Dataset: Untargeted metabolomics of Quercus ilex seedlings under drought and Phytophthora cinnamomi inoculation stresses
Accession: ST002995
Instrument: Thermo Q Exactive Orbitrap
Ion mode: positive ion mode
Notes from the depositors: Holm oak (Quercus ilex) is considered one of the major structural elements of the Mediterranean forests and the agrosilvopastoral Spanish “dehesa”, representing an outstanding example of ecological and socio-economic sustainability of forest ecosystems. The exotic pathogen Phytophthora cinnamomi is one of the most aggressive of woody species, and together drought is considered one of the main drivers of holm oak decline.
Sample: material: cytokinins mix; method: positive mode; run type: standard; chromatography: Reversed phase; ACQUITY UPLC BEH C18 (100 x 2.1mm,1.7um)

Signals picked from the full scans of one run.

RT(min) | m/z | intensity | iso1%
13.33 | 118.975 | 7.7e5 | -
13.33 | 281.911 | 6.9e5 | -
13.33 | 94.955 | 5.7e5 | -
13.33 | 345.905 | 4.6e5 | -
13.33 | 244.951 | 4.2e5 | -
13.33 | 201.002 | 4.2e5 | -
13.33 | 211.953 | 3.2e5 | -
13.33 | 292.924 | 2.8e5 | -
13.34 | 233.000 | 7.1e5 | -
13.34 | 272.917 | 6.8e5 | -
13.34 | 223.997 | 5.9e5 | -
13.34 | 257.959 | 5.2e5 | -
13.34 | 309.907 | 4.0e5 | -
13.34 | 223.950 | 3.6e5 | -
13.34 | 203.008 | 3.0e5 | -
13.34 | 180.979 | 2.9e5 | -
13.34 | 446.779 | 2.6e5 | -
13.34 | 148.953 | 2.5e5 | -
13.36 | 398.862 | 1.4e6 | -
13.36 | 117.971 | 1.3e6 | -
13.36 | 113.000 | 8.3e5 | -
13.36 | 251.909 | 4.0e5 | -
13.36 | 298.960 | 3.4e5 | -
13.36 | 117.991 | 3.3e5 | -
13.37 | 213.952 | 1.1e6 | -
13.37 | 332.875 | 7.0e5 | -
13.37 | 137.990 | 6.9e5 | -
13.37 | 228.939 | 6.3e5 | -
13.37 | 379.875 | 6.2e5 | -
13.37 | 146.998 | 4.5e5 | -
13.37 | 237.983 | 4.3e5 | -
13.37 | 361.878 | 4.0e5 | -
13.37 | 270.955 | 3.8e5 | -
13.37 | 115.039 | 3.4e5 | -
13.37 | 324.888 | 3.2e5 | -
13.37 | 239.978 | 3.1e5 | -
13.37 | 126.042 | 2.9e5 | -
13.37 | 251.924 | 2.8e5 | -
13.37 | 332.884 | 2.4e5 | -
13.37 | 216.947 | 2.0e5 | -
13.38 | 141.002 | 1.4e6 | -
13.38 | 304.929 | 1.0e6 | -
13.38 | 163.969 | 1.0e6 | -
13.38 | 190.989 | 7.0e5 | -
13.38 | 412.841 | 5.1e5 | -
13.38 | 464.813 | 5.1e5 | -
13.38 | 333.883 | 4.2e5 | -
13.38 | 178.994 | 4.0e5 | -
13.38 | 375.851 | 3.9e5 | -
13.38 | 245.979 | 3.9e5 | -
13.38 | 413.849 | 3.7e5 | -
13.38 | 256.974 | 2.7e5 | -
13.38 | 244.878 | 2.0e5 | -
13.40 | 103.955 | 1.5e6 | -
13.40 | 98.988 | 2.5e5 | -
13.41 | 197.003 | 7.5e5 | -
13.41 | 163.982 | 6.7e5 | -
13.41 | 323.880 | 6.0e5 | -
13.41 | 240.976 | 3.8e5 | -
13.41 | 259.958 | 3.4e5 | -
13.41 | 143.994 | 2.7e5 | -
13.42 | 236.984 | 5.4e5 | -
13.42 | 384.846 | 4.2e5 | -
13.42 | 105.953 | 3.8e5 | -
13.42 | 104.107 | 2.5e5 | -
13.42 | 157.963 | 2.0e5 | -
13.43 | 163.984 | 8.9e5 | -
13.43 | 218.984 | 7.0e5 | -
13.43 | 183.921 | 5.7e5 | -
13.43 | 118.983 | 5.6e5 | -
13.43 | 360.870 | 4.6e5 | -
13.43 | 173.036 | 3.3e5 | -
13.43 | 129.054 | 2.9e5 | -
13.43 | 132.963 | 2.9e5 | -
13.43 | 182.937 | 2.7e5 | -
13.43 | 311.936 | 2.6e5 | -
13.43 | 242.880 | 2.2e5 | -
13.45 | 202.940 | 1.4e6 | -
13.45 | 275.969 | 3.6e5 | -
13.45 | 280.911 | 3.0e5 | -
13.45 | 129.955 | 2.5e5 | -
13.45 | 80.973 | 2.5e5 | -
13.45 | 148.097 | 2.2e5 | -
13.45 | 153.911 | 2.1e5 | -
13.46 | 233.958 | 1.0e6 | -
13.46 | 123.964 | 5.5e5 | -
13.46 | 196.913 | 2.2e5 | -
13.47 | 175.997 | 7.5e5 | -
13.47 | 250.880 | 5.5e5 | -
13.47 | 370.880 | 3.0e5 | -
13.47 | 187.132 | 2.7e5 | -
13.47 | 217.952 | 2.3e5 | -
13.47 | 203.016 | 2.2e5 | -
13.47 | 163.075 | 2.2e5 | -
13.48 | 163.970 | 9.2e5 | -
13.48 | 271.909 | 7.1e5 | -
13.48 | 112.966 | 5.7e5 | -
13.48 | 152.903 | 4.2e5 | -
13.48 | 381.823 | 3.6e5 | -
13.48 | 106.979 | 3.6e5 | -
13.48 | 129.054 | 3.5e5 | -
13.48 | 433.794 | 3.3e5 | -
13.48 | 162.984 | 2.4e5 | -
13.48 | 101.976 | 2.2e5 | -
13.48 | 220.906 | 1.9e5 | -
13.48 | 100.075 | 1.9e5 | -
13.48 | 135.080 | 1.7e5 | -
13.50 | 185.937 | 4.8e5 | -
13.51 | 348.857 | 9.2e5 | -
13.51 | 102.947 | 5.8e5 | -
13.51 | 308.899 | 2.9e5 | -
13.51 | 204.008 | 1.8e5 | -
13.53 | 115.039 | 4.6e5 | -
13.54 | 327.904 | 3.5e5 | -
13.54 | 299.909 | 2.4e5 | -
13.54 | 127.112 | 1.7e5 | -
13.55 | 133.966 | 1.2e6 | -
13.55 | 280.904 | 3.9e5 | -
13.55 | 118.983 | 2.1e5 | -
13.55 | 332.884 | 1.7e5 | -
13.56 | 178.995 | 4.4e5 | -
13.56 | 329.851 | 2.6e5 | -
13.56 | 346.854 | 2.6e5 | -
13.56 | 128.070 | 2.5e5 | -
13.56 | 179.070 | 2.5e5 | -
13.58 | 102.968 | 1.1e6 | -
13.58 | 206.953 | 9.5e5 | -
13.58 | 115.038 | 5.6e5 | -
13.59 | 121.966 | 1.4e6 | -
13.60 | 129.054 | 3.5e5 | -
13.60 | 223.967 | 2.0e5 | -
13.62 | 98.961 | 1.7e5 | -
13.63 | 134.962 | 1.9e5 | -
13.63 | 158.081 | 1.7e5 | -
13.64 | 227.932 | 7.0e5 | -
13.64 | 115.039 | 5.9e5 | -
13.64 | 158.963 | 3.5e5 | -
13.64 | 133.049 | 2.5e5 | -
13.64 | 163.039 | 1.6e5 | -
13.66 | 184.989 | 4.3e5 | -
13.66 | 153.911 | 1.8e5 | -
13.66 | 178.992 | 1.7e5 | -
13.66 | 94.065 | 1.6e5 | -
13.67 | 182.991 | 3.6e5 | -
13.68 | 129.054 | 3.5e5 | -
13.68 | 392.287 | 1.6e5 | -
13.70 | 325.915 | 2.2e5 | -
13.70 | 141.054 | 2.1e5 | -
13.71 | 172.969 | 1.4e5 | -
13.74 | 136.075 | 1.6e5 | -
13.74 | 117.934 | 1.5e5 | -
13.75 | 188.008 | 2.8e5 | -
13.76 | 115.039 | 5.5e5 | -
13.76 | 104.070 | 2.0e5 | -
13.76 | 371.101 | 1.9e5 | -
13.76 | 111.055 | 1.8e5 | -
13.76 | 223.967 | 1.8e5 | -
13.76 | 148.075 | 1.7e5 | -
13.76 | 100.076 | 1.7e5 | -
13.76 | 218.957 | 1.6e5 | -
13.80 | 272.903 | 1.9e5 | -
13.80 | 217.106 | 1.5e5 | -
13.83 | 279.910 | 1.9e5 | -
13.84 | 371.100 | 2.0e5 | -
13.84 | 174.981 | 1.9e5 | -
13.84 | 147.065 | 1.7e5 | -
13.86 | 161.973 | 2.5e5 | -
13.87 | 256.940 | 1.6e5 | -
13.87 | 223.063 | 1.6e5 | -
13.87 | 91.955 | 1.5e5 | -
13.88 | 146.060 | 1.7e5 | -
13.90 | 189.976 | 1.9e5 | -
13.90 | 245.128 | 1.4e5 | -
13.91 | 159.065 | 1.6e5 | -
13.91 | 212.924 | 1.3e5 | -
13.94 | 184.997 | 1.9e5 | -
13.94 | 381.823 | 1.6e5 | -
13.95 | 163.987 | 3.0e5 | -
13.96 | 129.054 | 3.9e5 | -
13.96 | 169.049 | 2.0e5 | -
13.98 | 252.958 | 2.2e5 | -
13.98 | 89.940 | 1.9e5 | -
13.98 | 227.956 | 1.4e5 | -
13.99 | 309.893 | 2.1e5 | -
13.99 | 145.086 | 1.6e5 | -
13.99 | 85.945 | 1.6e5 | -
13.99 | 116.107 | 1.3e5 | -
14.00 | 137.132 | 1.4e5 | -
14.00 | 141.964 | 1.4e5 | -
14.02 | 100.075 | 1.7e5 | -
14.03 | 158.081 | 1.8e5 | -
14.03 | 133.049 | 1.8e5 | -
14.07 | 272.903 | 2.2e5 | -
14.07 | 214.923 | 2.1e5 | -
14.09 | 120.044 | 1.6e5 | -
14.09 | 97.065 | 1.6e5 | -
14.09 | 185.117 | 1.4e5 | -
14.09 | 196.154 | 1.4e5 | -
14.10 | 257.922 | 4.3e5 | -
14.10 | 223.063 | 1.5e5 | -
